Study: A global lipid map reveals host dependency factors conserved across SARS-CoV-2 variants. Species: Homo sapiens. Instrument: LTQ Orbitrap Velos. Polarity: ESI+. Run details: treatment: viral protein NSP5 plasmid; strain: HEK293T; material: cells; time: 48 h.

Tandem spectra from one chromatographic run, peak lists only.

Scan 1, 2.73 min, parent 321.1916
133.1189:4 139.1573:2 167.0993:2 191.0400:29 197.1985:4 203.1917:2 206.1275:2 219.1302:2 224.0381:13 228.1804:8 232.1919:9 235.0066:8 238.9676:18 250.2503:4 251.1672:4 259.1136:15 261.2194:7 263.0067:13 275.2723:35 282.7425:17 289.2367:17 303.2704:100

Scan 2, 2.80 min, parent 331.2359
110.0858:1 116.1198:1 185.1577:100 187.1433:14 199.1462:23 256.2935:12 262.9391:1 313.3059:2

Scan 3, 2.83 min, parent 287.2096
100.1161:1 121.0284:6 129.1087:4 150.0861:2 153.0755:12 161.1795:5 173.1803:6 177.0886:10 184.1506:31 195.2019:8 213.2730:8 219.2386:3 223.0165:6 226.2119:9 243.2657:2 251.9313:6 255.2268:100 255.8776:11 259.0638:9 269.2147:19 270.2769:15 271.3373:12

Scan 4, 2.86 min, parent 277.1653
95.0850:12 99.1169:15 109.1315:27 121.0807:20 123.1436:22 131.1427:23 151.1977:14 157.1652:24 159.1760:8 176.9675:15 179.1067:32 193.2327:18 203.1216:99 213.0809:20 217.0104:24 221.2613:32 231.2357:97 233.1270:8 235.1726:34 241.2097:15 246.8122:22 259.2272:100

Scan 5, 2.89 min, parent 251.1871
95.0753:5 114.1177:5 117.0919:11 128.9543:100 137.1477:6 137.8872:6 138.9572:6 198.1302:5

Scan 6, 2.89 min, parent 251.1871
57.0495:3 103.0747:8 107.0646:3 115.0145:2 117.1319:99 123.1418:10 127.0334:4 128.9972:28 135.1807:8 159.0937:12 175.1132:100 177.0391:4 208.1494:4 209.2193:8 215.2273:10 219.2249:3 233.1736:69

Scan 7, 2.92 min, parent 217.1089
63.0001:6 121.1128:3 128.1543:1 129.0796:11 155.1383:100 158.0705:22 173.1497:56 175.1951:11 186.0827:4 199.1921:54

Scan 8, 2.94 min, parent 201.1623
116.0713:16 145.1343:2 201.1608:100

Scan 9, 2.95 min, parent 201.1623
98.9731:31 115.0892:4 116.0278:73 143.1382:32 160.0401:100 183.1900:89 184.1947:45

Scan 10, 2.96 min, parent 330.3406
104.9928:1 126.1063:1 134.8651:1 175.8657:1 196.0415:1 207.0082:1 250.1557:1 261.9420:1 269.2680:2 330.3385:100

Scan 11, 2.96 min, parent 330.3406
74.0274:2 118.0177:15 137.0696:7 145.0676:3 185.2350:61 186.0438:3 245.9168:13 248.0703:13 250.9999:18 252.9881:23 254.2051:4 256.2239:12 260.8549:4 268.2077:13 269.3335:65 272.2994:19 277.3331:5 294.3493:11 295.2487:25 302.3018:7 312.3499:100 313.3778:28

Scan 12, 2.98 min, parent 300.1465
80.9995:10 109.1487:15 155.1830:16 156.1721:7 169.1199:3 198.0875:45 226.1955:6 239.2773:4 240.0717:15 244.2747:4 246.1870:9 254.1455:26 255.1444:6 256.1279:7 258.9737:11 263.9935:4 265.1377:10 268.2488:30 269.2881:34 272.1884:6 282.2171:33 283.1415:100

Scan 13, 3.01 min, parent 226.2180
72.0934:26 86.0984:31 110.0017:5 122.1644:28 127.1641:19 136.1046:40 144.1477:28 150.1144:20 156.1147:14 167.1651:43 180.1846:24 192.1736:9 193.0974:49 208.1630:100 209.2291:65

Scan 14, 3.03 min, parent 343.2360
116.0800:4 199.1074:11 201.1238:100 240.2524:2 243.0494:1 268.2756:1 269.1689:1 282.2387:41 283.2625:4 325.3750:2 326.0864:1

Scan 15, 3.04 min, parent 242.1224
80.9747:11 126.1558:3 134.1084:3 142.0534:20 163.2111:7 182.2059:6 185.1986:1 204.0571:14 210.1955:10 224.2746:100 225.1730:67 227.2271:4

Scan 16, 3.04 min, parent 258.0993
93.8776:2 105.0293:2 126.0440:2 129.9686:2 131.9559:2 183.8376:2 187.7876:2 188.8555:2 238.1342:2 255.2919:2 258.0983:100

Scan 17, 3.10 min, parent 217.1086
56.0269:6 74.0764:4 85.0696:4 109.1052:14 117.1194:17 155.0283:44 157.1441:20 158.1826:3 173.1828:100 185.0438:35 189.2435:5 199.1070:96

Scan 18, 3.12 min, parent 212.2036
83.0421:6 86.0701:84 113.0759:13 130.1333:48 137.0775:8 138.0657:7 141.1666:16 142.1212:13 150.1308:32 153.1392:100 155.1353:38 164.1345:3 194.1212:24 195.1990:97

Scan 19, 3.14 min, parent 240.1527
126.0815:22 177.0830:5 178.2007:17 184.1518:27 199.0076:9 205.2502:14 206.1708:24 207.0245:15 222.2531:100 223.2463:32

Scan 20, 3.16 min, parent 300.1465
111.0948:2 156.1227:2 168.8843:3 182.0968:2 198.1451:16 200.1386:2 201.1467:8 212.1617:12 226.9041:1 238.2769:4 247.1588:7 254.2145:23 257.2070:11 258.1819:4 282.2698:32 283.2547:100

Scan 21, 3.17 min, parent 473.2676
219.0392:4 248.1068:9 263.0985:7 303.1517:8 334.0318:7 343.3232:9 345.3160:4 354.9881:15 373.1577:6 379.0804:4 380.3975:5 384.3602:19 390.9495:12 392.3674:12 412.9707:18 415.1754:49 441.1341:10 443.2315:10 445.0733:4 455.2184:35 456.2942:100 462.9629:6

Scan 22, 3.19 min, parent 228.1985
95.0816:3 97.1007:5 115.0966:3 121.1366:2 129.1096:2 133.0371:2 143.0200:2 151.1887:6 155.1284:4 175.1193:28 182.2285:1 193.0602:100 210.2051:19 211.1112:88

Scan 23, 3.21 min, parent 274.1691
88.1155:15 90.0145:24 126.0505:3 196.1691:14 215.2514:15 238.9563:28 257.2971:100

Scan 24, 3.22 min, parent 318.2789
116.0253:14 126.0837:3 149.1623:10 165.1349:22 171.1690:9 207.2097:1 226.2691:27 229.2397:2 233.2889:6 237.0064:4 243.0539:20 254.1812:7 256.2414:17 257.2958:100 262.1910:46 273.2455:26 274.1396:3 283.1487:70 300.3032:59 301.2662:46

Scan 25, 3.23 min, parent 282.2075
250.1792:100

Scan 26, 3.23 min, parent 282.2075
109.0945:4 165.1147:4 212.0517:24 239.8463:3 240.9871:1 246.1151:5 250.2242:100

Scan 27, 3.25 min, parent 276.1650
116.1562:6 117.0870:4 171.1328:29 172.1786:8 173.1752:15 174.2271:35 218.1136:100 240.2258:22 241.2396:3 248.2823:4 257.1929:11 258.2748:60

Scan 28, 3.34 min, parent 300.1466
69.0656:10 81.1013:3 92.9842:7 95.0640:1 109.1327:3 144.1704:5 151.1984:17 180.9117:6 184.2040:3 212.1742:2 223.2477:7 229.2093:20 239.2101:7 240.2033:13 241.2847:3 246.1878:13 254.1990:20 268.2712:55 269.2219:2 283.2267:100

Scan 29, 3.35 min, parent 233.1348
113.0890:4 116.1431:100 125.0787:5 126.0554:2 163.1595:5 170.1970:3 173.2232:26 176.0690:7 197.1348:3 214.8543:12

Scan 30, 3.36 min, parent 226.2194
69.0143:6 71.1052:8 107.1046:8 123.1138:4 136.1674:100 148.0330:11 156.1190:14 191.0907:19 194.1957:26 208.1717:92

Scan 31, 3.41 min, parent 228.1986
71.0746:1 94.9947:1 97.0581:7 98.9894:4 110.9728:1 126.0878:5 128.1191:2 135.0943:1 136.8171:1 149.1678:1 150.0638:5 175.1481:59 182.1447:2 186.0646:2 193.1300:91 194.9034:1 196.1031:2 210.2068:25 211.1523:100

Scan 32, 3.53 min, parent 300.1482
100.0752:8 125.1066:2 151.0591:2 157.1666:1 191.0773:6 198.1498:3 199.0789:2 213.1879:4 214.9133:4 220.2548:4 225.2253:2 226.1855:6 240.2191:15 244.1490:2 254.1184:12 255.2986:5 265.3051:5 268.3170:59 283.2947:100

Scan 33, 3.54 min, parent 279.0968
57.0493:2 107.0474:4 130.0730:3 133.1139:17 137.1397:5 148.9070:38 151.1392:4 153.1713:15 155.1075:2 159.9905:4 165.2083:14 167.1189:5 195.1909:100 204.1964:3 205.1170:46 221.0408:25 231.2581:8 235.1379:15 249.1362:2 251.2090:9 260.2172:4 261.2761:49

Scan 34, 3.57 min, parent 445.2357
155.1597:11 282.2122:10 293.2585:8 302.9535:15 311.2259:9 329.1736:18 341.1255:17 344.9533:9 362.9302:57 371.6797:14 373.2584:9 385.1982:13 387.4539:36 388.2025:11 401.0866:12 403.2673:12 409.2648:5 410.3906:12 427.4312:35 428.4345:85 429.2148:100 436.8054:15

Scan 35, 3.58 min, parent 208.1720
127.0439:1 135.0266:1 149.0615:1 208.1707:100

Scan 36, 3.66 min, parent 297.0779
100.0868:100 109.1327:2 127.1507:1 137.1629:1 140.0413:1 183.0258:2 195.0674:2 228.2872:2 233.1238:3 236.1473:82 237.1450:3 252.1772:2 254.1959:2 261.1867:8 278.3313:2 279.2881:33

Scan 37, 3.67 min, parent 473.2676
123.0586:6 256.3106:4 267.3283:5 297.1011:6 313.1727:4 331.0902:12 333.2081:3 382.4247:19 383.7495:20 387.9759:26 391.1603:18 404.8524:10 412.3871:5 413.4397:15 415.2213:19 428.4151:8 431.0143:8 437.0645:7 438.8415:8 455.3157:100 456.4013:86 463.9279:10

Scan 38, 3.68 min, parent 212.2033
78.0373:5 86.1182:100 100.1326:8 124.1534:18 126.1555:19 128.1025:18 136.0606:39 138.1382:31 140.1686:19 149.1219:7 152.1781:45 179.1281:48 194.1553:39 195.1874:16

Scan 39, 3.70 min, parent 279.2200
87.1191:1 89.0255:46 107.0209:3 132.0791:1 133.0422:25 151.1393:5 173.1048:39 177.0302:29 191.2288:1 195.0876:100 205.0652:5 217.1973:10 235.2686:5 243.2716:1 261.1979:3

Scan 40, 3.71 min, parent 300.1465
69.0906:11 100.1071:11 101.0085:16 134.1566:5 174.1332:2 175.9932:5 222.1671:16 225.1793:9 228.9439:4 237.1583:16 238.2793:25 240.2616:9 254.1963:4 268.2285:48 281.2561:8 282.2831:100 283.2692:82

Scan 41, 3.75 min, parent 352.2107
88.1207:100 128.9421:31 161.0692:7 173.2245:10 203.1688:9 205.1242:16 219.2484:8 221.9375:16 224.0905:9 252.2938:8 265.1096:8 275.2149:12 278.2585:9 279.3100:42 281.9702:12 292.3347:10 293.2887:12 294.2780:7 316.2802:7 317.3090:26 334.2740:67 335.3288:27

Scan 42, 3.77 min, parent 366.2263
102.0119:72 149.1660:20 160.1008:9 167.1605:8 246.0024:12 250.2266:19 279.2589:61 281.0453:36 282.1068:9 283.7892:8 288.2329:9 292.3386:36 304.2950:22 306.3262:38 308.2553:15 320.1949:13 329.9028:21 331.3608:14 334.2415:11 348.2726:38 349.2271:100 357.3521:23

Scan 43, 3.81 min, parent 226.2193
107.8862:6 113.1142:13 122.0003:6 134.0111:6 136.1073:29 148.0270:15 192.2451:30 198.1953:19 208.1793:100

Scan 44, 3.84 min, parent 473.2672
129.1227:15 135.0541:16 190.9901:65 193.1816:25 292.2651:34 317.2368:18 321.3048:29 332.3535:51 357.1761:57 370.8603:31 383.2616:19 385.1651:64 387.9088:16 391.1382:100 409.9161:18 413.1186:21 415.1623:42 437.1189:19 441.3384:17 444.3107:44 455.4371:18 456.4860:79

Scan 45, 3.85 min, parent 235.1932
121.9848:20 128.9549:100 164.1188:24 206.1785:23

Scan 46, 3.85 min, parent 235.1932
89.1213:5 105.0780:5 107.0805:2 128.8549:4 133.0224:35 137.1496:4 139.0688:1 151.1596:100 157.2064:2 161.1316:2 165.0773:2 177.1301:5 179.0411:4 189.2201:3 206.9488:2 217.1868:16

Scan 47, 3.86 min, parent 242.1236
138.1446:15 142.0642:56 156.1631:16 198.0864:11 199.9958:5 224.2472:93 225.1474:100

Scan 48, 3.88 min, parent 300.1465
129.1082:3 133.1307:9 156.9294:12 164.9281:6 180.1154:19 183.1794:3 237.1824:24 242.1033:7 255.7220:11 265.3039:2 269.3372:16 283.3393:100 284.2662:12

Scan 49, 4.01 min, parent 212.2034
70.0234:10 96.0640:10 109.1428:5 112.0698:6 136.1351:59 138.0826:13 150.1633:5 194.2263:61 195.1876:100

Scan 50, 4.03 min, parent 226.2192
128.1328:13 150.1983:52 152.1632:18 154.1479:17 166.0682:22 167.1641:35 170.1832:9 192.1967:27 193.1928:7 208.2281:100

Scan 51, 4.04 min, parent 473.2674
233.1916:6 240.2313:16 251.1071:20 273.3308:18 281.1084:34 327.1983:12 331.1776:20 357.8000:13 375.4057:15 381.2361:5 385.2917:43 391.2018:100 401.3952:28 403.3409:8 404.9446:48 413.1694:72 415.3324:87 429.5100:5 438.3484:51 441.3534:34 455.3477:93 456.5014:55

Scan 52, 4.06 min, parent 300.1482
84.1113:7 88.0653:6 95.0153:5 96.0587:5 198.0846:8 236.0872:10 238.2567:25 239.2617:20 240.2645:1 243.0197:2 254.1936:2 265.0742:2 269.1720:14 273.3290:6 282.3326:100 283.2079:72 284.0362:9

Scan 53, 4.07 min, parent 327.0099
116.0608:6 121.1514:7 159.1156:6 174.9482:7 177.1037:6 185.2255:62 194.1897:8 199.1956:6 217.1816:10 221.1573:7 227.1919:6 235.1777:8 241.2004:9 251.0260:100 253.1951:31 265.1189:7 282.1541:20 291.3637:18 307.0928:7 308.1477:6 309.2496:21 318.2588:11

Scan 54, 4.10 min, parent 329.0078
98.9845:13 104.9929:5 109.0845:3 111.1048:3 116.0533:100 117.0735:3 118.0491:9 136.1448:3 174.9939:3 244.9815:3 251.7871:3 268.2645:18 277.2317:3 299.9702:7 323.9979:3 329.0070:67

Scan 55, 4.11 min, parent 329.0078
95.0746:7 99.0331:5 116.1107:13 117.1308:27 123.1324:7 135.0907:8 137.0425:10 145.0197:6 174.9747:5 183.1559:15 187.1007:5 197.1835:8 212.2220:31 246.9756:42 251.0272:31 252.9949:58 268.2732:100 270.2496:17 283.1866:9 296.2405:9 310.1308:32 311.2908:42

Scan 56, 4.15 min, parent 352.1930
121.1465:11 144.1839:10 160.0450:14 172.1904:11 218.0878:9 220.2327:20 224.9922:17 233.1874:15 238.2622:16 254.1853:26 267.9963:6 278.2039:17 291.9937:13 299.3425:29 301.1041:11 308.0360:16 316.3246:14 317.3754:8 318.0236:17 324.3652:11 334.2760:100 335.2406:73

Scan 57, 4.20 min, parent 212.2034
72.0930:78 122.1148:16 136.1783:100 140.1757:16 141.1779:18 152.0490:95 154.0718:4 164.0778:26 178.1995:27 194.1864:58

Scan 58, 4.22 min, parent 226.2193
134.0139:5 151.0313:5 164.0662:5 166.1468:19 167.1868:71 168.2200:46 180.0721:14 192.1750:35 193.1305:35 194.1914:60 195.0096:29 208.1820:100 209.1600:63

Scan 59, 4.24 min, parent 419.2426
85.0890:12 121.1361:10 154.9134:18 255.0056:12 265.2455:17 271.7964:11 275.1310:15 293.1267:33 302.9551:14 304.2661:17 317.3324:8 318.9820:12 325.2928:15 334.1194:9 359.0296:37 361.3909:49 373.2248:8 374.9938:24 384.4265:16 396.3636:20 401.0819:100 402.0452:29

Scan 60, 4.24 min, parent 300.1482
106.9664:1 109.1378:1 110.0378:1 164.9648:1 209.0395:1 266.8400:1 282.2450:2 300.1461:100

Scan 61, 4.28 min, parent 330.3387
77.0671:6 88.0678:17 137.1224:42 176.1334:19 184.0771:43 186.2226:6 190.2106:10 199.1403:33 248.2430:44 251.1135:46 253.1600:5 255.2079:12 256.2505:39 271.2265:81 286.2993:60 312.2801:100 313.2523:92

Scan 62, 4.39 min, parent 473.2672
139.0721:12 262.3123:12 265.0905:15 277.2549:44 309.8279:31 325.0358:14 345.1015:15 353.0898:21 356.2320:9 388.3568:34 389.0358:19 391.1110:75 391.9677:23 397.2023:11 405.0346:17 413.1188:46 415.0664:60 448.8372:12 453.8672:11 455.3463:100 456.1696:13 464.8104:34

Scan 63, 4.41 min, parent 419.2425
85.0447:26 126.9768:49 149.0079:22 191.0297:11 227.1628:20 275.2493:48 291.7427:12 293.2008:47 320.1957:16 325.9413:11 337.8401:16 358.0943:39 359.1295:18 361.3230:29 373.8811:12 377.2768:13 387.4209:10 389.2143:23 400.0343:18 401.4391:100 402.2730:70 411.0567:13
